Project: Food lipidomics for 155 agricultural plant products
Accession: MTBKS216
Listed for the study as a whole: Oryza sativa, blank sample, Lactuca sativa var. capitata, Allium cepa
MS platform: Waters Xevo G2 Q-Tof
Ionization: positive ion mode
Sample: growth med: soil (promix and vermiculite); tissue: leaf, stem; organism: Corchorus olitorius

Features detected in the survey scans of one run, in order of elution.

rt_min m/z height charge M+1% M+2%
5.93 517.2932 5.3e3 - - -
5.93 640.5830 2.1e3 - - -
5.96 666.6378 4.2e4 1 44 13
5.96 798.6361 2.0e4 1 58 16
5.96 840.6693 2.8e3 1 42 -
5.96 839.6699 1.9e3 - - -
5.98 856.6984 1.5e5 1 58 19
5.98 397.3817 4.2e3 - - -
5.98 980.7656 3.1e3 - - -
5.98 425.2927 1.8e3 - - -
6.01 589.5177 5.6e3 - - -
6.01 814.6546 2.6e3 - - -
6.05 828.6453 4.0e4 1 53 -
6.05 818.6844 3.4e4 1 54 16
6.05 496.5081 6.4e3 - - -
6.05 1002.7679 5.9e3 1 67 -
6.05 383.3644 3.5e3 1 29 -
6.05 824.6790 2.5e3 - - -
6.08 830.6776 2.9e4 1 51 -
6.08 561.4867 2.7e4 - - -
6.08 1028.7725 2.6e3 1 59 -
6.08 766.6194 2.5e3 - - -
6.08 714.5096 2.0e3 - - -
6.11 669.6558 1.3e4 - - -
6.11 844.6860 4.5e3 - - -
6.11 785.6602 2.8e3 - - -
6.11 846.7014 1.8e3 1 24 -
6.15 871.5692 1.1e6 1 59 19
6.15 872.4727 1.1e4 - - -
6.15 1054.7877 4.2e3 - - -
6.15 591.5382 3.6e3 - - -
6.15 872.4060 2.2e3 2 109 -
6.15 593.2728 1.9e3 - - -
6.18 832.6977 1.2e5 1 56 18
6.18 397.3811 1.4e4 1 25 -
6.18 747.6053 1.2e4 1 55 -
6.18 401.2888 5.8e3 - - -
6.21 782.6420 2.8e4 1 60 -
6.21 569.4331 1.3e4 1 43 6
6.21 710.6611 9.7e3 1 50 -
6.21 568.4255 6.7e3 - - -
6.21 824.6865 4.2e3 - - -
6.24 900.7462 1.0e4 - - -
6.24 870.6941 5.8e3 - - -
6.24 978.7718 4.9e3 1 51 -
6.24 871.7081 4.0e3 - - -
6.24 165.1284 3.0e3 - - -
6.24 714.4994 1.8e3 - - -
6.28 768.6609 1.4e4 1 61 -
6.28 854.6642 2.5e3 1 50 -
6.28 688.4919 1.7e3 1 43 -
6.31 858.7151 4.1e4 1 59 17
6.31 842.6619 8.1e3 1 56 -
6.34 575.5023 5.6e3 1 41 15
6.34 830.6569 3.5e3 - - -
6.37 1030.7910 4.1e3 1 66 -
6.37 690.5053 2.2e3 1 38 -
6.38 884.7529 4.3e3 - - -
6.38 682.6680 3.9e3 1 45 -
6.40 648.6086 1.3e4 1 48 -
6.40 555.4455 3.4e3 1 18 -
6.42 739.4884 2.2e3 - - -
6.44 815.7435 2.0e3 - - -
6.44 1024.8077 1.9e3 1 62 38
6.45 694.6690 9.0e3 1 37 6
6.48 553.4387 3.8e4 1 44 -
6.48 552.4318 1.3e4 - - -
6.49 846.7163 2.3e3 1 54 -
6.52 858.7137 2.3e3 1 56 -
6.52 391.2840 1.9e3 - - -
6.52 646.5973 1.7e3 1 46 -
6.54 784.6520 1.8e3 1 63 -
6.55 856.6801 9.8e3 1 46 -
6.55 749.6224 3.9e3 1 45 19
6.57 814.6695 1.0e4 1 63 -
6.57 829.7048 2.9e3 1 73 -
6.59 589.5184 4.0e4 1 39 8
6.59 547.5081 5.1e3 - - -
6.59 507.5108 3.8e3 1 29 -
6.59 524.5398 2.0e3 - - -
6.59 1462.9858 1.8e3 1 84 -
6.63 697.6870 3.9e3 1 29 -
6.64 782.6441 4.6e3 1 64 -
6.66 860.7345 1.0e4 1 59 20
6.69 688.4935 2.0e3 - - -
6.69 893.5424 1.9e3 - - -
6.69 872.7133 1.8e3 - - -
6.74 882.6911 2.2e3 - - -
6.74 535.5064 1.9e3 - - -
6.75 873.5868 1.9e3 - - -
6.75 758.5689 1.9e3 - - -
6.77 850.6152 7.5e3 1 55 -
6.78 553.4320 1.9e3 - - -
6.83 749.6227 3.7e3 1 53 -
6.84 716.6693 8.2e4 1 58 17
6.84 807.5417 8.1e3 1 51 12
6.84 805.5408 6.8e3 1 58 -
6.84 681.6350 6.2e3 - - -
6.84 698.6587 4.7e3 1 49 32
6.84 603.5330 3.1e3 1 47 -
6.85 1464.9973 4.9e3 1 89 -
6.85 758.7185 2.1e3 1 50 -
6.92 864.6312 5.6e4 1 65 27
6.92 485.7607 2.0e3 2 39 -
6.93 922.6846 4.6e3 1 66 29
6.93 535.4262 2.0e3 - - -
6.94 972.5367 1.7e3 - - -
7.00 519.5134 3.5e3 1 51 10
7.02 884.7099 9.6e3 - - -
7.03 885.7130 5.1e3 1 43 -
7.03 756.6953 1.9e3 1 62 -
7.03 755.6836 1.7e3 - - -
7.03 714.6536 9.4e3 1 53 18
7.04 722.6688 2.1e3 - - -
7.06 857.5213 4.0e3 1 54 -
7.06 893.5421 1.8e3 1 63 42
7.07 617.5504 1.8e4 1 45 10
7.07 766.6491 1.1e4 1 55 -
7.07 1467.0079 8.0e3 1 87 38
7.07 855.5225 3.3e3 1 74 -
7.07 1010.8508 2.1e3 1 65 -
7.07 748.6116 1.9e3 - - -
7.09 575.5372 4.4e3 1 38 -
7.11 1449.9812 1.9e3 1 88 48
7.14 812.6538 1.2e5 1 62 20
7.14 795.6267 1.9e4 1 70 11
7.14 853.6805 1.8e4 - - -
7.14 854.6940 1.7e4 - - -
7.14 197.0810 8.3e3 1 15 -
7.14 698.5856 7.0e3 - - -
7.14 840.6849 6.1e3 1 56 -
7.14 903.5263 5.7e3 - - -
7.14 902.5404 2.6e3 - - -
7.14 856.7051 1.9e3 - - -
7.14 928.7428 1.9e3 - - -
7.14 883.6990 1.9e3 - - -
7.14 714.5047 1.8e3 - - -
7.17 768.6638 8.4e4 1 59 19
7.17 751.6341 1.6e4 1 43 -
7.17 857.5318 1.2e4 1 66 102
7.17 191.1050 1.8e3 - - -
7.20 890.7205 4.8e4 1 61 21
7.20 750.6268 1.3e4 - - -
7.20 749.6192 4.0e3 - - -
7.20 933.7668 3.0e3 - - -
7.27 594.4776 5.5e3 1 51 -
7.29 535.4276 1.2e4 - - -
7.29 595.4845 2.8e3 - - -
7.34 747.6063 1.9e3 - - -
7.37 867.7246 2.7e3 - - -
7.38 1038.8804 3.1e3 1 78 -
7.38 866.7207 4.2e3 - - -
7.45 892.7380 7.8e4 1 59 20
7.45 934.7806 5.1e3 - - -
7.45 784.5825 2.7e3 - - -
7.45 920.7673 2.0e3 - - -
7.49 784.7314 4.8e5 1 60 20
7.49 749.6941 2.1e4 1 60 -
7.49 873.6018 1.7e4 1 63 96
7.49 766.7204 1.7e4 1 68 20
7.49 826.7746 7.6e3 1 52 16
7.49 789.6895 4.0e3 1 26 -
7.49 788.7457 3.4e3 - - -
7.49 825.7571 2.9e3 - - -
7.49 177.1631 2.0e3 - - -
7.49 203.1795 1.9e3 - - -
7.52 547.5400 2.3e3 - - -
7.52 813.7630 2.2e3 - - -
7.56 829.7040 2.0e3 1 40 -
7.57 704.6303 3.5e3 1 57 -
7.60 842.7254 1.8e3 1 48 -
7.62 787.7515 1.1e4 - - -
7.62 763.6767 3.0e3 - - -
7.62 688.4865 1.7e3 - - -
7.63 537.4423 8.9e4 1 38 7
7.63 536.4359 7.9e4 - - -
7.63 581.4336 1.7e4 1 44 9
7.63 595.4804 2.2e3 - - -
7.66 535.4286 1.9e4 - - -
7.66 553.4399 9.0e3 1 43 -
7.69 782.7160 6.4e4 1 62 18
7.69 868.7379 3.5e4 1 61 17
7.69 722.7171 7.1e3 - - -
7.69 823.7394 6.2e3 - - -
7.69 824.7532 6.1e3 1 49 -
7.69 871.5791 4.9e3 1 56 -
7.69 765.6855 4.8e3 1 64 25
7.69 714.5068 2.0e3 1 42 -
7.72 894.7542 1.1e5 1 62 21
7.72 909.7654 3.1e3 - - -
7.75 936.7915 1.1e4 1 56 7
7.75 935.7804 9.7e3 - - -
7.75 923.7903 1.9e3 1 45 -
7.78 856.7424 2.0e3 1 57 -
7.81 872.5805 1.7e3 - - -
7.83 880.7219 3.9e3 - - -
7.83 920.7736 1.9e3 - - -
7.85 706.6483 4.7e3 1 64 -
7.85 844.7435 2.7e3 - - -
7.87 766.6478 7.5e5 1 58 17
7.87 855.5187 1.9e4 1 56 106
7.87 749.6205 1.8e4 - - -
7.87 808.6899 9.8e3 1 54 7
7.87 771.6032 7.5e3 - - -
7.87 751.6310 3.7e3 - - -
7.87 807.6799 3.4e3 - - -
7.87 787.5732 2.3e3 - - -
7.87 151.0747 2.1e3 - - -
7.87 781.6734 1.8e3 - - -
7.91 794.6773 4.5e3 1 70 23
7.94 1037.8728 2.2e3 1 29 -
7.96 870.7490 7.7e4 1 59 18
7.96 912.7928 9.6e3 1 48 16
7.96 911.7766 7.7e3 - - -
7.96 871.5630 2.0e3 - - -
8.00 896.7647 7.4e4 1 65 22
8.00 938.8026 1.0e4 1 56 -
8.00 937.7932 7.3e3 - - -
8.00 924.7985 4.0e3 - - -
8.00 901.7190 2.3e3 - - -
8.06 858.7532 2.4e3 1 52 20
8.06 782.7188 2.0e3 - - -
8.06 1036.8729 1.7e3 - - -
8.08 852.7904 1.6e5 1 64 23
8.08 943.6649 1.2e4 1 58 16
8.08 817.7558 5.8e3 1 51 18
8.08 834.7766 3.5e3 1 63 16
8.08 820.7318 2.6e3 1 54 -
8.08 690.5044 2.0e3 - - -
8.10 941.6629 8.9e3 1 66 -
8.10 894.8314 5.8e3 1 61 -
8.10 880.8201 2.8e3 1 74 -
8.10 893.8148 2.6e3 - - -
8.11 923.7892 3.3e3 - - -
8.16 871.5752 1.8e3 1 71 -
8.17 682.6483 7.8e3 1 53 -
8.22 846.7514 1.4e4 1 59 20
8.22 887.7842 2.5e3 1 73 -
8.25 872.7659 8.6e4 1 61 20
8.25 913.7952 7.8e3 - - -
8.25 877.7229 3.1e3 1 51 -
8.25 988.8406 2.4e3 1 61 -
8.25 886.7773 1.8e3 - - -
8.26 914.8045 1.2e4 1 49 21
8.31 898.7813 3.8e4 1 63 24
8.31 790.7747 6.2e3 1 61 15
8.31 940.8215 5.2e3 1 52 -
8.31 926.8105 2.2e3 1 52 -
8.33 850.7776 1.5e4 1 61 22
8.33 939.8084 3.8e3 - - -
8.33 891.8062 2.3e3 1 90 -
8.35 796.7362 2.3e3 1 32 -
8.38 939.8162 1.7e3 - - -
8.41 924.8005 4.9e3 1 61 -
8.41 823.7596 1.8e3 - - -
8.44 871.5758 2.1e3 - - -
8.44 822.7524 3.0e3 - - -
8.44 1036.8986 2.5e3 1 67 20
8.44 1035.8805 1.8e3 - - -
8.45 994.8551 1.0e4 1 67 23
8.48 537.4344 1.9e3 - - -
8.51 848.7661 4.2e4 1 56 17
8.51 890.8092 7.9e3 1 54 17
8.52 889.7920 5.4e3 - - -
8.52 853.7171 2.0e3 - - -
8.52 877.8021 2.0e3 1 37 -
8.53 918.8234 1.7e3 1 86 -
8.56 810.7502 2.0e3 1 67 21
8.58 874.7824 2.8e4 1 63 22
8.58 915.8137 3.7e3 - - -
8.59 916.8218 5.6e3 1 50 -
8.60 917.8432 1.9e3 - - -
8.68 900.7984 1.5e4 1 63 24
8.69 942.8393 3.7e3 1 51 -
8.70 941.8263 2.4e3 - - -
8.71 920.8542 6.1e3 - - -
8.74 921.8589 4.1e3 - - -
8.74 926.8148 3.6e3 1 69 -
8.75 704.6314 4.8e3 1 53 -
8.75 792.5602 2.0e3 1 46 -
8.76 920.8487 3.1e3 - - -
8.76 409.3814 4.1e3 - - -
8.79 824.7671 4.9e3 1 60 -
8.79 690.4937 1.8e3 - - -
8.81 871.5699 2.0e3 - - -
8.84 850.7820 7.9e3 1 59 23
8.85 892.8266 1.8e3 1 62 -
8.86 678.6156 2.3e3 - - -
8.87 1022.8874 1.5e4 1 76 28
8.87 1063.9122 2.5e3 - - -
8.87 749.6227 1.9e3 1 72 19
8.87 1050.9046 1.8e3 1 70 -
8.88 1064.9200 3.0e3 1 66 14
8.93 790.7408 2.1e3 - - -
8.97 876.7985 1.3e4 1 64 22
8.97 917.8258 2.0e3 - - -
8.98 918.8386 3.5e3 1 50 19
9.00 904.8254 2.2e3 - - -
9.01 878.8176 1.7e3 - - -
9.02 902.8144 7.7e3 1 64 -
9.05 692.6316 9.2e3 1 55 12
9.05 545.5069 4.2e3 1 45 10
9.06 397.3826 3.2e3 - - -
9.07 734.6772 1.8e3 - - -
9.12 409.3820 4.1e3 1 30 -
9.13 706.6482 2.8e3 - - -
9.13 391.2833 1.9e3 - - -
9.14 706.6602 2.0e3 - - -
9.15 707.6504 1.8e3 - - -
9.16 928.8314 4.4e3 1 73 27
9.20 829.7821 2.0e3 1 35 -
9.21 828.7775 2.6e3 - - -
9.24 680.6311 3.2e3 - - -
9.25 383.3661 2.4e3 1 36 -
9.27 1034.8819 3.2e3 1 58 -
9.27 1033.8623 2.8e3 - - -
9.27 681.6325 1.8e3 - - -
9.28 992.8414 1.2e4 1 71 -
9.30 994.8488 3.7e3 - - -
9.32 878.8147 2.5e3 1 67 38
9.32 954.8470 2.2e3 - - -
9.34 831.7176 3.2e3 1 51 19
9.40 545.5073 3.1e3 - - -
9.42 818.7724 1.1e4 - - -
9.42 820.7760 2.2e3 - - -
9.43 397.3815 6.1e3 1 29 6
9.43 694.6478 8.8e3 - - -
9.43 819.7759 6.0e3 - - -
9.43 904.8298 4.6e3 1 59 -
9.47 695.6518 4.2e3 1 21 -
9.51 690.5027 1.9e3 - - -
9.51 169.1326 1.8e3 - - -
9.55 546.5106 3.5e3 - - -
9.56 859.8004 2.0e3 - - -
9.56 545.5066 7.7e3 - - -
9.58 860.8129 2.5e3 1 44 -
9.60 536.4354 1.7e3 - - -
9.65 956.8629 2.4e3 - - -
9.74 1063.9215 2.7e3 - - -
9.76 1020.8724 1.9e4 1 82 30
9.76 1061.8992 3.7e3 - - -
9.80 1062.9073 4.6e3 - - -
9.86 960.8713 1.9e3 - - -
9.88 871.5743 1.7e3 - - -
9.96 932.8622 2.4e3 - - -
10.19 978.9158 1.9e3 1 63 -
10.22 936.8715 1.9e3 - - -
10.23 977.8918 3.2e3 1 69 26
10.24 976.8763 2.3e3 - - -
10.25 1048.9035 1.9e3 - - -
10.26 976.8874 2.7e3 - - -
10.46 886.8362 2.0e3 1 53 10
10.59 979.9037 2.9e3 1 37 23
10.61 978.8994 3.6e3 - - -
10.65 966.9001 2.4e3 - - -
10.67 967.9042 1.9e3 - - -
10.76 391.2783 1.7e3 - - -
10.76 1127.0592 2.0e3 1 73 34
10.84 391.2836 1.8e3 - - -
10.92 1085.9735 1.8e3 - - -
10.94 1044.9411 1.1e4 1 83 -
10.96 1086.9780 2.6e3 - - -
10.97 954.8974 3.6e3 - - -
10.97 1046.9465 3.3e3 1 38 -
10.99 955.8996 2.1e3 1 40 11
11.13 994.9363 2.3e3 - - -
11.19 994.9238 5.1e3 1 77 -
11.25 940.8986 2.7e3 - - -
11.25 391.2849 1.7e3 - - -
11.27 941.9037 1.7e3 1 36 -
11.30 1048.9630 4.0e3 - - -
11.32 1087.9834 2.5e3 - - -
11.33 1090.0037 1.7e3 1 36 -
11.34 1046.9570 1.2e4 1 79 -
11.35 1088.9935 2.7e3 - - -
11.42 391.2824 1.9e3 - - -
11.51 169.1345 2.0e3 - - -
11.75 169.1339 1.7e3 - - -
11.76 1113.0011 2.5e3 1 91 -
11.78 391.2804 1.7e3 - - -
11.79 1065.0017 2.7e3 1 70 24
11.79 391.2842 1.7e3 - - -
11.81 1022.9601 1.3e4 1 71 29
11.82 1063.9896 2.1e3 - - -
11.86 1048.9815 1.7e3 1 90 -
11.96 391.2830 2.2e3 - - -
12.17 391.2837 1.7e3 - - -
12.27 1116.0260 2.5e3 1 46 -
12.28 1115.0232 2.6e3 - - -
12.42 391.2838 2.4e3 - - -
12.44 169.1333 1.9e3 - - -
12.80 690.5052 2.0e3 - - -
13.31 144.9821 2.2e3 1 8 50
